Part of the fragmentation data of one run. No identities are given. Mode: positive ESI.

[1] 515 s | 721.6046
59.063 22
236.237 3
264.266 1
370.352 2
580.536 2
586.597 2
604.598 17
622.615 4
661.516 1
721.603 100

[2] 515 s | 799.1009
217.018 62
393.035 4
411.046 100
587.058 7
605.072 31
799.100 19

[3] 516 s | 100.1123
55.057 100
83.088 72
100.115 55

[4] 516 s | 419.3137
71.087 43
85.102 14
127.150 39
149.024 100
256.997 21
275.172 23
299.013 30
314.991 67
358.953 25
384.330 19

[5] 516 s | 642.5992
313.273 19
369.328 34
383.316 10
397.332 3
537.483 12
607.562 100
625.572 4

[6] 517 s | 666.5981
59.062 5
337.276 4
339.288 25
365.312 5
367.317 26
369.345 8
369.368 4
631.564 100
648.619 11
649.561 5

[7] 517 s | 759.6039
184.072 100
281.052 59
282.051 28
341.016 20
342.018 25
355.071 19
429.085 22
430.092 19
503.103 16
504.104 35

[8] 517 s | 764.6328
59.063 3
100.115 3
101.116 1
184.074 3
369.348 2
579.528 39
581.466 2
704.571 5
747.621 2
764.628 100

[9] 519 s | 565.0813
116.969 4
195.036 27
268.951 4
310.995 5
329.005 12
353.045 4
371.054 100
565.085 11

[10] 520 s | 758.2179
147.066 2
184.074 8
221.086 3
281.051 15
341.018 8
355.069 6
415.036 6
429.087 9
503.108 12
758.220 100

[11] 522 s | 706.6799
59.063 20
383.313 12
407.317 83
409.329 83
411.343 35
433.330 52
435.345 16
573.484 34
601.516 100
689.564 36

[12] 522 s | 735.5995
59.064 6
184.073 11
262.248 6
264.271 28
600.610 7
610.257 5
618.613 100
630.607 9
636.625 27
648.641 5

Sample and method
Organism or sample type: Homo sapiens
Clinical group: treatment-resistant depression
Treatment: electroconvulsive therapy
Time: baseline before first ECT
Material: blood plasma
Method: QTOF positive mode
Title: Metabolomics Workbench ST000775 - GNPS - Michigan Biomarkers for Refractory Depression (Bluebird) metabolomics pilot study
